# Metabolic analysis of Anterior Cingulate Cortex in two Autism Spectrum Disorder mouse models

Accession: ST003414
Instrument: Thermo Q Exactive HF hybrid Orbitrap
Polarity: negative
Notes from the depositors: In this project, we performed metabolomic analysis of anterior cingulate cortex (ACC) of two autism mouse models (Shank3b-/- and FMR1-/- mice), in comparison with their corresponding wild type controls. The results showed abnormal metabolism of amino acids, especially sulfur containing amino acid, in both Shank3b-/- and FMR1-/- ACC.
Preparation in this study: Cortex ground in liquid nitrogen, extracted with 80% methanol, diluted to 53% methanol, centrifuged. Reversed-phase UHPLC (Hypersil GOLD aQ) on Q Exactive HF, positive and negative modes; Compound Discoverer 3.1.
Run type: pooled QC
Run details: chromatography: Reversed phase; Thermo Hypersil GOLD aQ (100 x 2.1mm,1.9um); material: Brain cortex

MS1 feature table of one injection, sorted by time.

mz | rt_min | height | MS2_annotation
570.3420 | 14.80 | 1.2e6 | C26H53NO10P-
904.5708 | 14.80 | 9.2e5 |
636.3507 | 14.80 | 7.2e5 |
554.5706 | 14.80 | 4.3e5 |
731.3101 | 14.80 | 3.2e5 |
730.3106 | 14.80 | 3.1e5 |
989.6592 | 14.80 | 3.0e5 |
597.3058 | 14.82 | 8.5e6 | LPI 18:1, C27H51O12P [M-H]-
866.5937 | 14.82 | 4.8e6 | PC 38:5, C46H82NO8P [M+CH3COO]-
973.6290 | 14.82 | 1.5e6 |
713.3532 | 14.82 | 5.1e5 |
554.5826 | 14.82 | 5.0e5 |
846.6244 | 14.82 | 3.7e5 |
792.5792 | 14.82 | 3.5e5 |
554.1212 | 14.82 | 3.5e5 |
882.5875 | 14.82 | 3.1e5 |
920.5940 | 14.82 | 3.0e5 |
525.1836 | 14.82 | 3.0e5 |
816.5781 | 14.83 | 4.6e6 | PC 34:2, C42H80NO8P [M+CH3COO]-
790.5638 | 14.83 | 6.8e5 |
762.5671 | 14.83 | 5.2e5 | C40H80NO7P [M+HCOO]-
710.4275 | 14.83 | 4.1e5 |
678.4000 | 14.83 | 3.7e5 |
696.4113 | 14.83 | 3.3e5 |
832.5723 | 14.83 | 3.0e5 |
528.3105 | 14.85 | 4.8e6 |
766.4543 | 14.85 | 3.0e5 |
608.3585 | 14.86 | 1.0e6 |
522.2847 | 14.88 | 5.8e6 | C24H45NO9P-
509.2894 | 14.88 | 5.3e6 |
513.3112 | 14.88 | 1.8e6 |
594.3428 | 14.88 | 7.9e5 |
850.5992 | 14.88 | 4.4e5 |
639.2244 | 14.88 | 3.1e5 |
788.5840 | 14.88 | 3.1e5 |
680.2369 | 14.88 | 3.1e5 |
580.3628 | 14.90 | 4.3e7 |
506.3261 | 14.90 | 5.0e6 |
566.3476 | 14.90 | 1.6e6 | LPC 18:1, C26H52NO7P [M+HCOO]-
596.3585 | 14.90 | 1.0e6 |
557.3382 | 14.90 | 9.5e5 |
652.2942 | 14.90 | 6.4e5 |
601.3640 | 14.90 | 5.8e5 |
662.3663 | 14.90 | 4.1e5 |
520.3416 | 14.90 | 3.2e5 |
572.3007 | 14.91 | 2.0e6 |
556.3194 | 14.91 | 4.2e5 |
645.3905 | 14.91 | 3.8e5 |
957.6387 | 14.91 | 3.8e5 |
536.3004 | 14.91 | 3.1e5 |
559.3048 | 14.91 | 2.9e5 |
776.5828 | 14.93 | 8.7e6 |
630.3792 | 14.93 | 6.4e5 |
826.5992 | 14.94 | 9.5e5 |
750.5682 | 14.94 | 9.0e5 |
543.4634 | 14.94 | 8.3e5 |
641.4656 | 14.94 | 6.7e5 |
580.5320 | 14.94 | 4.0e5 |
591.4494 | 14.96 | 1.3e7 |
803.6466 | 14.96 | 3.2e6 |
649.4737 | 14.96 | 8.7e5 |
757.3331 | 14.96 | 3.1e5 |
585.5115 | 14.98 | 1.6e6 |
577.4339 | 14.98 | 1.4e6 |
583.4722 | 14.98 | 1.0e6 |
628.4148 | 14.98 | 7.2e5 |
874.6528 | 14.98 | 5.5e5 |
627.4158 | 14.98 | 5.4e5 |
873.6515 | 14.98 | 4.4e5 |
533.4564 | 14.99 | 6.3e6 |
824.6361 | 14.99 | 2.8e6 |
823.6359 | 14.99 | 2.4e6 |
667.5349 | 14.99 | 2.0e6 |
881.6245 | 14.99 | 2.0e6 |
530.2993 | 14.99 | 1.2e6 |
531.2960 | 14.99 | 1.2e6 |
811.6802 | 14.99 | 9.4e5 |
556.2957 | 14.99 | 8.9e5 |
557.2949 | 14.99 | 6.7e5 |
529.3021 | 14.99 | 6.0e5 |
727.4521 | 14.99 | 5.9e5 |
555.2993 | 14.99 | 5.6e5 |
666.5384 | 14.99 | 4.8e5 |
594.3960 | 14.99 | 4.6e5 |
537.2343 | 14.99 | 3.5e5 |
536.2375 | 14.99 | 3.4e5 |
605.4657 | 14.99 | 3.3e5 |
600.3031 | 14.99 | 3.2e5 |
625.4857 | 14.99 | 3.0e5 |
513.2156 | 14.99 | 3.0e5 |
559.4725 | 15.02 | 9.1e5 |
661.3602 | 15.02 | 3.9e5 |
647.3314 | 15.02 | 3.2e5 |
568.3637 | 15.04 | 3.3e5 |
606.3795 | 15.07 | 3.5e5 |
753.4676 | 15.09 | 4.8e5 |
802.5996 | 15.09 | 3.4e5 |
902.6829 | 15.11 | 2.2e6 |
889.7272 | 15.11 | 8.0e5 |
585.4878 | 15.12 | 8.5e6 |
829.6619 | 15.12 | 6.0e6 |
617.4653 | 15.12 | 3.5e6 |
907.6399 | 15.12 | 3.2e6 |
563.5058 | 15.12 | 1.6e6 | C36H67O4-
603.4497 | 15.12 | 1.5e6 |
901.6829 | 15.12 | 1.5e6 |
675.4895 | 15.12 | 1.4e6 |
680.4465 | 15.12 | 9.3e5 |
679.4467 | 15.12 | 7.2e5 |
631.4810 | 15.12 | 5.5e5 |
921.6559 | 15.12 | 4.3e5 |
646.4290 | 15.12 | 3.2e5 |
569.4794 | 15.14 | 1.4e6 |
635.5037 | 15.14 | 1.1e6 |
804.6148 | 15.14 | 5.0e5 |
952.6997 | 15.14 | 3.4e5 |
774.5465 | 15.14 | 3.3e5 |
568.4825 | 15.14 | 3.3e5 |
879.6778 | 15.16 | 7.5e5 |
784.5500 | 15.16 | 7.4e5 |
724.5311 | 15.16 | 3.9e5 |
957.6546 | 15.16 | 3.7e5 |
664.3487 | 15.16 | 3.2e5 |
961.6289 | 15.17 | 1.4e6 | C46H95N2O14P2-
729.3854 | 15.17 | 1.3e6 |
580.2373 | 15.17 | 7.3e5 |
596.3585 | 15.17 | 4.0e5 |
715.3687 | 15.17 | 3.1e5 |
983.6111 | 15.17 | 2.9e5 |
698.4259 | 15.19 | 4.3e5 |
562.3140 | 15.19 | 4.0e5 |
785.4116 | 15.19 | 3.3e5 |
904.5588 | 15.19 | 3.1e5 |
712.4427 | 15.21 | 3.8e5 |
794.5729 | 15.22 | 1.8e6 | PE 40:4, C45H82NO8P [M-H]-
792.5794 | 15.22 | 3.9e5 |
914.5059 | 15.22 | 3.2e5 |
599.3212 | 15.24 | 2.5e7 |
748.5303 | 15.24 | 4.0e6 | C43H76NO7P [M-H]-
640.3484 | 15.24 | 2.0e6 |
842.5940 | 15.24 | 1.6e6 |
818.5936 | 15.24 | 1.2e6 |
870.6257 | 15.24 | 4.2e5 | C48H89NO10P-
608.3218 | 15.24 | 4.2e5 |
671.4547 | 15.24 | 3.1e5 |
846.6250 | 15.24 | 3.0e5 |
832.6098 | 15.24 | 2.9e5 |
696.3746 | 15.25 | 6.7e5 |
806.5483 | 15.25 | 4.9e5 |
834.5857 | 15.25 | 3.0e5 |
524.3000 | 15.29 | 4.4e7 | LPS 18:0, C24H48NO9P [M-H]-
641.2402 | 15.29 | 2.0e6 |
511.3052 | 15.29 | 1.1e6 |
580.3268 | 15.29 | 8.4e5 |
640.2419 | 15.29 | 8.3e5 |
506.3263 | 15.29 | 5.0e5 |
581.2188 | 15.29 | 4.5e5 |
524.0822 | 15.29 | 3.0e5 |
666.3639 | 15.29 | 2.9e5 |
582.3785 | 15.30 | 3.2e7 | LPC 18:0, C26H54NO7P [M+CH3COO]-
508.3417 | 15.30 | 3.6e6 | C25H51NO7P-
546.2828 | 15.30 | 1.3e6 |
568.3632 | 15.30 | 1.2e6 | LPC 18:0, C26H54NO7P [M+HCOO]-
598.3741 | 15.30 | 9.1e5 | C28H57NO10P-
804.5780 | 15.30 | 7.4e5 |
654.3096 | 15.30 | 4.5e5 |
830.6297 | 15.30 | 4.2e5 |
558.3347 | 15.30 | 3.8e5 |
624.2261 | 15.30 | 3.4e5 |
736.4063 | 15.31 | 4.7e5 |
744.5571 | 15.34 | 1.3e6 |
634.3378 | 15.34 | 3.9e5 |
508.3069 | 15.34 | 3.0e5 |
636.3530 | 15.34 | 3.0e5 |
888.5630 | 15.35 | 3.9e5 |
745.5607 | 15.37 | 6.1e5 |
854.5228 | 15.40 | 3.1e5 |
608.3958 | 15.40 | 8.7e5 |
564.5374 | 15.42 | 2.3e6 | Cer 36:1;O2, C36H71NO3 [M-H]-
624.5588 | 15.43 | 3.2e6 |
810.4981 | 15.43 | 3.7e5 |
890.4674 | 15.45 | 5.9e5 |
594.4129 | 15.45 | 4.3e5 |
936.5793 | 15.45 | 3.5e5 |
607.4263 | 15.47 | 1.2e7 |
848.8097 | 15.47 | 4.7e5 |
665.3950 | 15.47 | 3.4e5 |
790.5402 | 15.48 | 2.2e7 | C45H78NO8P [M-H]-
757.3347 | 15.48 | 1.0e6 |
641.5741 | 15.48 | 5.7e5 |
983.0351 | 15.48 | 5.6e5 |
831.6773 | 15.54 | 5.8e6 |
589.5191 | 15.54 | 2.8e6 | C36H70NaO4-
909.6556 | 15.54 | 2.2e6 |
619.4808 | 15.54 | 1.5e6 |
677.5050 | 15.54 | 1.4e6 |
685.3523 | 15.54 | 6.8e5 |
908.7297 | 15.54 | 5.1e5 |
605.4651 | 15.54 | 4.4e5 |
567.5369 | 15.54 | 4.0e5 |
907.7297 | 15.54 | 3.6e5 |
923.6731 | 15.54 | 3.2e5 |
879.5046 | 15.55 | 4.4e5 |
878.5005 | 15.58 | 8.2e5 |
898.5112 | 15.58 | 4.7e5 |
716.5255 | 15.60 | 3.4e6 | PE 34:1, C39H76NO8P [M-H]-
949.5315 | 15.60 | 3.5e5 |
804.6148 | 15.61 | 7.1e5 |
848.5692 | 15.61 | 4.1e5 |
862.5624 | 15.64 | 6.3e5 |
786.5090 | 15.65 | 5.5e5 |
736.5753 | 15.65 | 4.6e5 |
794.5004 | 15.65 | 4.0e5 |
763.3272 | 15.66 | 4.4e5 |
857.6936 | 15.67 | 3.3e5 |
912.5774 | 15.68 | 1.3e6 | PC 42:10, C50H80NO8P [M+CH3COO]-
745.3709 | 15.69 | 4.6e5 |
814.5253 | 15.73 | 3.4e5 |
909.5530 | 15.73 | 3.3e5 |
817.6460 | 15.75 | 3.3e5 |
854.4978 | 15.76 | 2.9e5 |
805.6119 | 15.79 | 9.1e5 |
644.5038 | 15.79 | 8.7e5 | C36H71NO6P-
775.5989 | 15.79 | 3.5e5 |
789.6141 | 15.80 | 8.7e6 | C43H86N2O8P-
715.5770 | 15.80 | 3.6e5 |
766.5402 | 15.82 | 1.6e7 |
846.5530 | 15.82 | 3.1e5 |
866.4671 | 15.83 | 5.2e5 |
647.3310 | 15.83 | 4.1e5 |
858.6682 | 15.85 | 3.0e5 |
838.5636 | 15.86 | 1.1e6 | PC 36:5, C44H78NO8P [M+CH3COO]-
798.6484 | 15.86 | 7.9e5 |
779.5653 | 15.86 | 6.9e5 |
874.5816 | 15.86 | 4.2e5 |
792.5767 | 15.88 | 3.7e7 |
906.5718 | 15.88 | 2.9e5 |
647.4672 | 15.89 | 1.1e6 |
808.5729 | 15.90 | 3.7e6 |
778.5621 | 15.90 | 1.5e6 |
718.5409 | 15.90 | 1.0e6 |
864.5054 | 15.90 | 6.2e5 |
732.5567 | 15.92 | 6.7e5 |
822.6158 | 15.92 | 5.2e5 |
888.5726 | 15.94 | 7.9e5 |
872.5682 | 15.95 | 3.6e5 |
800.9354 | 15.95 | 3.0e5 |
892.6094 | 15.97 | 6.3e6 |
742.5411 | 15.97 | 3.2e6 |
916.4737 | 15.97 | 2.2e6 |
951.4714 | 15.97 | 9.3e5 |
856.5125 | 15.97 | 7.1e5 |
908.6057 | 15.97 | 6.7e5 |
770.9248 | 15.97 | 3.6e5 |
878.5951 | 15.97 | 2.9e5 |
834.5301 | 15.98 | 2.1e7 | PS 40:6, C46H78NO10P [M-H]-
747.5213 | 15.98 | 1.8e6 | PG 34:1, C40H77O10P [M-H]-
788.5469 | 15.98 | 1.5e6 |
896.6418 | 15.98 | 3.5e5 |
950.4722 | 15.98 | 3.1e5 |
870.6184 | 15.98 | 3.0e5 |
885.5517 | 16.02 | 9.5e6 | PI 38:4, C47H83O13P [M-H]-
760.5159 | 16.02 | 6.4e5 | PS 34:1, C40H76NO10P [M-H]-
626.3847 | 16.03 | 2.6e6 |
685.4037 | 16.05 | 3.5e6 |
671.3879 | 16.05 | 3.9e5 |
834.4948 | 16.05 | 3.0e5 |
665.3948 | 16.06 | 4.0e5 |
625.3826 | 16.08 | 5.2e6 |
699.4195 | 16.08 | 6.3e5 |
911.5624 | 16.08 | 4.8e5 |
836.5958 | 16.09 | 1.3e6 |
561.4207 | 16.09 | 5.9e5 |
818.6641 | 16.09 | 3.5e5 |
818.1919 | 16.09 | 3.1e5 |
547.4050 | 16.11 | 4.3e6 | C30H59O6S-
639.3983 | 16.11 | 3.2e6 |
851.5953 | 16.11 | 1.5e6 |
593.4108 | 16.11 | 1.1e6 |
699.3655 | 16.11 | 8.8e5 |
900.5981 | 16.11 | 5.8e5 |
911.6169 | 16.11 | 5.6e5 |
932.5872 | 16.11 | 4.8e5 |
697.4221 | 16.11 | 4.5e5 |
653.4134 | 16.11 | 4.5e5 |
732.4954 | 16.11 | 4.4e5 |
725.3081 | 16.11 | 3.0e5 |
868.5739 | 16.11 | 2.9e5 |
818.5918 | 16.13 | 8.0e7 |
804.5780 | 16.13 | 3.5e6 |
673.4827 | 16.13 | 2.7e6 | PA 34:1, C37H71O8P [M-H]-
758.5723 | 16.13 | 1.5e6 | C42H82NO8P [M-H]-
794.5488 | 16.13 | 1.2e6 |
661.3592 | 16.13 | 4.6e5 |
989.5402 | 16.13 | 4.2e5 |
856.6094 | 16.13 | 3.4e5 |
834.5884 | 16.14 | 8.8e6 |
744.5565 | 16.14 | 2.0e6 |
699.4986 | 16.14 | 1.9e6 | C39H73O8P [M-H]-
890.5249 | 16.14 | 8.6e5 |
822.5350 | 16.14 | 4.2e5 |
755.4858 | 16.14 | 3.5e5 |
728.5265 | 16.18 | 4.1e5 |
916.5935 | 16.19 | 3.9e5 |
700.3669 | 16.19 | 5.1e5 |
536.5060 | 16.19 | 3.3e5 |
818.5200 | 16.19 | 3.0e5 |
762.5088 | 16.21 | 2.0e7 | PE 38:6, C43H74NO8P [M-H]-
862.4355 | 16.21 | 8.0e5 |
605.4284 | 16.22 | 8.2e5 |
853.5966 | 16.23 | 6.3e5 |
701.5108 | 16.23 | 5.1e5 |
846.6243 | 16.26 | 9.4e6 | PC 36:1, C44H86NO8P [M+CH3COO]-
824.6638 | 16.26 | 7.1e5 |
811.5363 | 16.26 | 4.8e5 |
774.5456 | 16.26 | 1.2e7 |
832.3260 | 16.26 | 2.2e6 |
863.6231 | 16.26 | 7.2e5 |
874.4723 | 16.26 | 4.7e5 |
889.6294 | 16.26 | 4.0e5 |
750.5466 | 16.27 | 2.2e6 |
832.6100 | 16.27 | 4.2e5 |
884.6044 | 16.29 | 1.5e6 |
848.6336 | 16.29 | 1.4e6 |
862.6196 | 16.29 | 1.3e6 |
797.5348 | 16.29 | 6.5e5 |
854.5956 | 16.29 | 6.1e5 |
868.6092 | 16.31 | 1.1e7 | PC 38:4, C46H84NO8P [M+CH3COO]-
838.5397 | 16.31 | 1.1e6 |
888.6262 | 16.31 | 7.1e5 |
747.4961 | 16.31 | 3.7e5 |
778.5786 | 16.32 | 1.5e6 |
814.5629 | 16.34 | 3.1e5 |
810.5314 | 16.35 | 9.4e5 | C44H77NO10P-
773.5358 | 16.35 | 3.2e5 |
881.5212 | 16.37 | 6.5e5 |
866.5208 | 16.37 | 5.0e5 |
786.5314 | 16.38 | 2.0e6 | PS 36:2, C42H78NO10P [M-H]-
562.5216 | 16.40 | 6.5e6 |
622.5429 | 16.40 | 6.1e6 | C38H72NO5-
598.4987 | 16.40 | 6.3e5 |
588.5184 | 16.40 | 5.4e5 |
694.4735 | 16.40 | 4.8e5 |
608.5267 | 16.40 | 4.5e5 |
788.5240 | 16.41 | 6.3e6 | PE 40:7, C45H76NO8P [M-H]-
738.5097 | 16.41 | 6.0e6 | C41H74NO8P [M-H]-
700.5309 | 16.41 | 2.8e6 | C39H76NO7P [M-H]-
830.5945 | 16.44 | 3.5e5 |
844.6089 | 16.44 | 7.9e6 | PC 36:2, C44H84NO8P [M+CH3COO]-
861.6076 | 16.44 | 5.8e5 |
931.9985 | 16.44 | 4.5e5 |
761.5834 | 16.46 | 9.6e5 |
742.5855 | 16.46 | 5.5e5 |
649.5541 | 16.48 | 5.0e5 |
764.5477 | 16.49 | 2.0e6 | PC 30:0, C38H76NO8P [M+CH3COO]-
860.6043 | 16.49 | 1.2e6 |
826.6799 | 16.49 | 7.7e5 |
931.4949 | 16.49 | 4.6e5 |
791.5401 | 16.49 | 3.5e5 |
864.5767 | 16.51 | 2.8e7 | PC 38:6, C46H80NO8P [M+CH3COO]-
880.5732 | 16.51 | 3.4e6 |
728.5620 | 16.51 | 1.5e6 |
850.5629 | 16.51 | 1.2e6 | C47H81NO10P-
837.5505 | 16.51 | 5.9e5 |
840.5339 | 16.51 | 5.9e5 |
804.5566 | 16.51 | 4.7e5 |
936.5096 | 16.51 | 4.0e5 |
978.5715 | 16.51 | 3.3e5 |
751.4596 | 16.51 | 2.9e5 |
776.5620 | 16.54 | 1.6e6 |
768.5579 | 16.55 | 4.3e5 |
806.5001 | 16.55 | 4.0e5 | C44H73NO10P-
857.5206 | 16.58 | 5.1e6 |
894.6279 | 16.58 | 3.5e5 |
750.5461 | 16.58 | 5.1e6 | C43H78NO7P [M-H]-
714.5098 | 16.58 | 4.3e5 |
882.5291 | 16.61 | 7.1e5 |
833.5190 | 16.61 | 3.7e5 |
764.5232 | 16.64 | 4.9e6 | PE 38:5, C43H76NO8P [M-H]-
702.5463 | 16.64 | 2.9e5 |
917.4810 | 16.65 | 4.2e6 |
883.5366 | 16.65 | 2.2e6 | PI 38:5, C47H81O13P [M-H]-
787.5989 | 16.65 | 1.9e6 | C43H84N2O8P-
832.5155 | 16.65 | 6.7e5 |
770.5075 | 16.65 | 5.3e5 |
832.5727 | 16.67 | 9.2e5 |
865.5065 | 16.67 | 8.1e5 |
769.5044 | 16.69 | 1.1e6 | PG 36:4, C42H75O10P [M-H]-
790.5618 | 16.70 | 8.0e6 |
806.5558 | 16.70 | 6.1e5 |
727.5504 | 16.71 | 4.7e5 |
906.5894 | 16.71 | 3.0e5 |
891.5975 | 16.71 | 2.1e6 |
746.5141 | 16.73 | 9.6e6 |
726.5466 | 16.73 | 1.1e6 |
890.5938 | 16.73 | 3.8e6 | PC 40:7, C48H82NO8P [M+CH3COO]-
856.5731 | 16.73 | 1.0e6 |
840.5766 | 16.76 | 1.6e7 |
826.5628 | 16.78 | 6.9e5 |
922.5822 | 16.80 | 3.1e5 |
